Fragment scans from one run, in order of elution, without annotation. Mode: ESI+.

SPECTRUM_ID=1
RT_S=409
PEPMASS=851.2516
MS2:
167.0517, 19.43 / 221.0878, 15.86 / 223.0517, 14.58 / 297.0776, 17.40
299.0607, 34.52 / 300.0686, 16.37 / 355.0711, 66.26 / 356.0746, 41.43
357.0601, 16.37 / 371.1015, 100.00 / 372.1003, 38.62 / 373.1038, 33.25
429.0914, 50.15 / 445.1252, 62.40 / 446.1210, 14.32 / 447.1328, 24.29
503.1088, 18.42 / 817.2252, 13.81
$$$$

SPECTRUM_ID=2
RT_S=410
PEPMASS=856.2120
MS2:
286.0049, 21.55 / 297.0847, 33.45 / 299.0667, 37.94 / 355.0707, 100.00
356.0700, 44.38 / 357.0700, 72.02 / 359.0257, 18.32 / 371.0977, 38.57
372.1072, 25.39 / 373.1031, 52.73 / 374.1028, 20.25 / 375.0915, 17.69
431.0887, 21.22 / 446.1208, 18.32 / 447.1168, 23.47 / 852.2449, 24.12
853.2493, 19.29 / 856.2046, 62.40
$$$$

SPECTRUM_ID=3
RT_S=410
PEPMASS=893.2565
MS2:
223.0646, 17.94 / 239.0930, 13.26 / 281.0496, 14.99 / 297.0834, 21.96
299.0624, 26.51 / 355.0710, 100.00 / 356.0754, 31.59 / 357.0706, 13.93
359.0273, 35.08 / 361.0273, 13.12 / 371.1030, 55.57 / 372.0995, 29.98
373.0917, 24.10 / 415.0381, 16.33 / 429.0892, 32.79 / 445.1159, 28.64
446.1243, 22.22 / 504.1049, 14.72
$$$$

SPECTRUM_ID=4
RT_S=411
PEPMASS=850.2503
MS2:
223.0622, 11.90 / 225.0396, 10.39 / 281.0497, 14.23 / 285.0059, 13.73
299.0624, 27.81 / 355.0711, 72.85 / 356.0692, 11.39 / 359.0341, 13.90
371.0990, 100.00 / 372.1017, 45.39 / 429.0883, 12.56 / 429.1107, 12.40
430.0861, 11.90 / 445.1267, 38.53 / 446.1163, 26.81 / 447.1206, 17.92
520.1547, 11.05 / 850.2483, 12.06
$$$$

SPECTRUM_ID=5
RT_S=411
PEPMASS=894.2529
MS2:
223.0568, 15.89 / 225.0414, 14.18 / 281.0545, 14.18 / 285.0132, 20.78
299.0615, 26.90 / 355.0685, 100.00 / 356.0671, 28.12 / 357.0694, 16.63
358.0697, 15.16 / 359.0286, 30.32 / 371.1034, 95.61 / 372.1029, 29.59
373.0981, 25.44 / 429.0862, 25.68 / 445.1208, 55.27 / 446.1200, 33.25
447.1045, 28.86 / 503.1098, 18.82
$$$$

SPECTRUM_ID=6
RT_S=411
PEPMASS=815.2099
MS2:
225.0414, 15.06 / 239.0923, 20.20 / 240.0873, 9.59 / 281.0514, 15.41
285.0139, 10.96 / 295.1020, 15.41 / 299.0556, 22.61 / 324.9868, 10.27
352.8816, 11.30 / 355.0703, 100.00 / 356.0617, 13.01 / 357.0644, 10.96
359.0307, 14.72 / 400.9600, 10.61 / 417.0269, 9.59 / 505.1004, 20.20
564.9224, 10.61 / 768.9075, 10.96
$$$$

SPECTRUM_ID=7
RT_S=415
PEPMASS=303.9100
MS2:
118.9513, 8.83 / 209.0033, 7.11 / 213.8629, 6.62 / 220.8676, 7.35
234.8931, 16.42 / 236.9088, 14.47 / 250.8821, 7.84 / 251.8662, 8.09
252.9021, 32.10 / 253.9053, 8.58 / 254.8932, 7.60 / 262.8942, 19.85
264.8843, 13.72 / 270.8946, 10.54 / 280.9010, 100.00 / 281.8961, 13.72
282.8911, 25.49 / 300.8830, 6.62
$$$$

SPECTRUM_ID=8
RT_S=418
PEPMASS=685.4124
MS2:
203.0331, 6.01 / 241.1037, 7.42 / 246.9898, 6.62 / 291.8399, 5.41
337.1047, 4.81 / 402.7575, 5.61 / 446.1072, 5.81 / 457.1700, 7.01
513.2629, 22.64 / 569.3353, 18.84 / 570.3207, 10.02 / 602.1502, 9.62
625.3817, 100.00 / 626.3290, 8.22 / 626.3912, 36.87 / 627.3829, 7.82
643.3501, 6.01 / 666.5201, 6.01
$$$$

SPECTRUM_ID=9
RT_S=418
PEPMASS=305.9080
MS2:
150.0608, 11.63 / 211.8910, 14.46 / 221.8725, 14.77 / 234.8911, 17.29
235.8928, 21.69 / 236.8923, 22.32 / 244.8945, 13.84 / 252.9074, 22.63
254.9045, 15.09 / 262.8896, 20.76 / 263.9014, 12.58 / 272.9131, 16.98
280.9008, 100.00 / 282.8950, 45.26 / 283.8908, 12.26 / 298.9082, 14.77
299.9119, 13.84 / 305.9115, 14.14
$$$$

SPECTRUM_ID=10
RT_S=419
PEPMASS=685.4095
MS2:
217.0980, 9.06 / 337.1182, 9.38 / 340.2108, 8.44 / 401.1297, 12.82
441.7275, 10.31 / 457.2024, 14.06 / 503.8296, 9.69 / 513.2557, 55.32
515.0228, 10.63 / 569.3194, 45.63 / 570.3189, 22.81 / 593.1172, 9.69
609.4196, 8.75 / 625.3868, 100.00 / 626.3802, 39.99 / 647.3618, 12.82
648.0639, 14.06 / 664.4377, 9.69
$$$$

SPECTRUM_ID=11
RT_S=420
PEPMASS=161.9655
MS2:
105.0293, 27.39 / 115.9632, 28.77 / 117.9548, 78.10 / 118.9612, 100.00
127.9724, 26.02 / 133.9577, 35.61 / 135.9453, 32.88 / 142.9514, 31.50
150.9362, 27.39 / 150.9526, 38.37 / 161.9655, 21.91
$$$$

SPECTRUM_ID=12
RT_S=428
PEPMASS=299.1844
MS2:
76.9990, 6.21 / 89.0408, 9.77 / 107.0830, 6.21 / 111.1112, 9.47
168.0626, 7.99 / 177.1039, 5.92 / 195.1443, 5.62 / 207.9011, 4.73
209.1942, 8.58 / 238.9624, 5.33 / 239.1473, 15.09 / 240.1535, 10.65
281.0241, 6.21 / 283.1753, 23.07 / 289.9434, 5.92 / 296.9168, 18.93
299.1848, 100.00
$$$$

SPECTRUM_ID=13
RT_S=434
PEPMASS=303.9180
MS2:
191.8885, 19.58 / 193.9073, 15.42 / 211.8861, 13.75 / 216.8858, 17.92
232.8874, 19.17 / 234.8895, 58.74 / 236.8930, 30.00 / 252.9011, 34.16
254.9032, 17.08 / 262.8914, 78.76 / 263.8922, 15.00 / 264.8953, 26.66
268.9005, 17.08 / 270.9245, 19.17 / 272.9117, 24.58 / 280.8998, 100.00
282.8936, 60.40 / 298.9091, 67.48
$$$$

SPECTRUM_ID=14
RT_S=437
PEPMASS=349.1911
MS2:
83.0162, 41.67 / 188.0963, 50.00 / 198.9870, 37.50 / 210.1129, 66.67
211.0665, 62.50 / 237.1863, 37.50 / 254.9026, 81.23 / 261.1403, 47.90
271.9139, 41.67 / 273.8848, 41.67 / 274.9075, 37.50 / 278.9032, 39.58
279.0033, 45.83 / 282.8978, 100.00 / 283.8953, 79.17 / 284.8976, 75.00
304.6835, 62.50 / 307.8966, 50.00
$$$$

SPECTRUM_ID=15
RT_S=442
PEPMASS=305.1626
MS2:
74.9554, 37.70 / 81.0494, 22.31 / 160.0771, 24.62 / 195.8793, 23.08
228.8923, 21.54 / 234.8942, 75.39 / 251.9040, 20.00 / 252.9096, 43.84
253.0735, 20.77 / 257.9104, 24.62 / 264.8943, 30.00 / 280.9115, 63.07
280.9934, 27.70 / 281.9026, 21.54 / 282.8919, 100.00 / 298.9096, 55.41
298.9372, 26.93 / 300.9076, 39.22
$$$$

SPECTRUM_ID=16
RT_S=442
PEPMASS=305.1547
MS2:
191.8883, 6.30 / 193.8837, 4.16 / 210.9126, 4.43 / 229.9025, 5.23
236.8935, 5.36 / 237.9070, 4.43 / 244.8848, 4.69 / 245.9035, 4.02
252.9026, 8.31 / 262.8898, 7.64 / 264.8859, 7.91 / 280.9026, 29.61
281.8914, 4.29 / 282.8916, 10.46 / 283.8938, 8.31 / 298.9202, 5.36
300.9038, 12.73 / 305.1588, 100.00
$$$$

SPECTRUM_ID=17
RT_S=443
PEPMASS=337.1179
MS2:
87.0405, 75.01 / 115.9585, 63.89 / 121.1056, 91.67 / 153.0194, 69.48
176.0043, 69.48 / 209.8998, 75.01 / 224.0931, 44.46 / 245.8919, 55.56
252.9094, 55.56 / 261.2605, 63.89 / 273.8738, 47.23 / 279.1605, 61.10
320.1608, 100.00 / 321.0312, 52.77
$$$$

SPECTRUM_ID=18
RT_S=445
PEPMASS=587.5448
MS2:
151.0922, 4.35 / 176.1025, 3.26 / 229.0475, 4.17 / 250.9315, 4.53
267.9486, 3.99 / 307.7830, 4.71 / 336.3258, 4.17 / 370.0349, 6.70
372.9791, 4.17 / 375.8133, 5.26 / 423.1275, 3.62 / 506.9652, 3.62
538.9118, 3.81 / 558.6053, 5.80 / 585.3501, 5.44 / 585.4512, 39.31
586.0416, 4.89 / 587.5533, 100.00
$$$$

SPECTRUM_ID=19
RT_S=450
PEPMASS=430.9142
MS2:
90.9707, 14.62 / 158.9605, 13.84 / 160.1140, 2.36 / 226.8808, 2.45
226.9500, 100.00 / 227.9543, 2.16 / 280.8636, 2.94 / 362.9121, 2.85
384.9863, 3.24
$$$$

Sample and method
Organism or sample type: Homo sapiens
Acquired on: maXis
Clinical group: healthy
Material: urine
Data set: DrugMetabolism
Tags: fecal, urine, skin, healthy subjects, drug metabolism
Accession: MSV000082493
